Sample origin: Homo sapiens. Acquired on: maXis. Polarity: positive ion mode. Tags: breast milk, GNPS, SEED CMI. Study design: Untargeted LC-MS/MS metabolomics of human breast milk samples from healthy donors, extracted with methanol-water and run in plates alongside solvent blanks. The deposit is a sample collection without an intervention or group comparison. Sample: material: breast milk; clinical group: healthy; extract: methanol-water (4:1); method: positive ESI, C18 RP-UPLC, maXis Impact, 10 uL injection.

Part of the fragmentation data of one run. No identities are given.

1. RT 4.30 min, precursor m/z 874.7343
|mz|I|
|---:|---:|
|110.072|199|
|136.076|179|
|169.134|228|
|183.150|335|
|197.127|184|
|199.180|999|
|205.117|366|
|211.145|280|
|227.175|846|
|228.178|219|
|230.111|164|
|252.107|276|
|280.168|256|
|340.256|228|
|448.228|221|
|598.319|168|
|729.404|184|
|874.740|163|

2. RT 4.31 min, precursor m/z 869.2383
|mz|I|
|---:|---:|
|169.134|579|
|183.150|566|
|197.128|436|
|199.181|821|
|205.119|753|
|211.144|543|
|227.175|999|
|230.115|394|
|252.109|407|
|280.164|845|
|282.180|402|
|298.176|419|
|448.232|698|
|464.224|336|
|485.232|337|
|572.329|376|
|729.403|576|
|862.476|617|

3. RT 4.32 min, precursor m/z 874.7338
|mz|I|
|---:|---:|
|110.070|200|
|169.132|197|
|183.151|191|
|199.180|838|
|205.116|286|
|211.145|271|
|227.175|999|
|228.131|160|
|228.180|176|
|243.107|258|
|252.108|212|
|280.167|260|
|449.230|220|
|468.225|159|
|485.234|181|
|711.401|255|
|729.399|201|
|862.472|189|

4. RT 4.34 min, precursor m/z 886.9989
|mz|I|
|---:|---:|
|157.135|343|
|169.133|253|
|183.148|345|
|185.128|602|
|197.128|250|
|205.117|304|
|211.145|231|
|230.112|211|
|252.108|228|
|280.167|473|
|282.180|235|
|298.175|227|
|298.212|999|
|426.235|216|
|448.226|404|
|464.223|211|
|729.402|324|
|862.479|409|

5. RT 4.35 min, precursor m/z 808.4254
|mz|I|
|---:|---:|
|156.076|431|
|169.095|277|
|181.098|205|
|185.092|216|
|199.110|245|
|217.134|450|
|226.118|735|
|226.155|243|
|245.128|365|
|268.129|999|
|268.164|282|
|269.159|185|
|286.140|793|
|371.230|225|
|381.215|444|
|399.226|424|
|507.225|367|
|759.923|221|

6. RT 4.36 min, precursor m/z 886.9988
|mz|I|
|---:|---:|
|169.133|318|
|183.152|337|
|185.128|999|
|197.127|214|
|205.116|394|
|211.142|243|
|226.119|323|
|230.110|206|
|252.107|259|
|253.198|212|
|280.165|400|
|298.212|543|
|379.171|308|
|448.226|250|
|692.355|198|
|782.440|201|
|804.439|196|
|862.472|258|

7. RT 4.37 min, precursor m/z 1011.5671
|mz|I|
|---:|---:|
|169.096|761|
|169.135|403|
|211.143|328|
|226.118|993|
|268.165|999|
|340.160|325|
|367.230|367|
|410.243|385|
|453.248|343|
|468.251|300|
|566.325|648|
|713.398|559|
|751.942|316|
|752.436|310|
|801.476|438|
|801.977|387|
|802.461|378|
|826.480|467|

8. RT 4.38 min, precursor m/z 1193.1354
|mz|I|
|---:|---:|
|96.045|60|
|126.058|90|
|138.054|385|
|144.064|62|
|168.063|220|
|186.076|168|
|204.087|592|
|226.121|58|
|268.166|72|
|325.185|178|
|366.139|999|
|367.148|71|
|397.223|56|
|407.179|58|
|408.219|59|
|448.238|68|
|792.496|73|
|862.492|62|

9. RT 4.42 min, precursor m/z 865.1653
|mz|I|
|---:|---:|
|169.099|159|
|183.150|262|
|200.139|999|
|211.147|230|
|226.118|490|
|228.134|644|
|229.138|157|
|244.171|174|
|282.180|158|
|340.188|204|
|341.219|309|
|367.234|180|
|410.240|308|
|578.353|185|
|584.304|153|
|600.266|156|
|750.457|163|
|776.472|211|

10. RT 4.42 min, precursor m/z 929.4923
|mz|I|
|---:|---:|
|169.131|109|
|183.150|120|
|226.116|94|
|233.129|207|
|234.134|70|
|239.103|212|
|261.119|74|
|262.129|85|
|268.168|105|
|336.155|999|
|337.154|306|
|546.284|92|
|547.289|217|
|660.372|140|
|823.420|78|
|823.463|99|
|840.464|109|
|841.461|84|

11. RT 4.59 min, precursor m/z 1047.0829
|mz|I|
|---:|---:|
|169.133|319|
|197.129|288|
|205.118|213|
|211.144|183|
|235.144|999|
|263.138|673|
|280.164|267|
|298.176|229|
|325.188|176|
|396.222|276|
|426.233|309|
|442.759|256|
|509.307|195|
|572.328|285|
|658.353|289|
|771.435|320|
|862.476|288|
|884.520|283|

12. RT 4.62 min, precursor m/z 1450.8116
|mz|I|
|---:|---:|
|164.108|163|
|200.129|94|
|277.191|999|
|278.197|230|
|305.187|825|
|306.189|169|
|341.207|111|
|354.178|96|
|515.322|767|
|516.322|200|
|1436.818|97|
|1437.040|295|
|1437.313|621|
|1437.560|604|
|1437.817|476|
|1438.049|459|
|1438.310|361|
|1438.566|161|
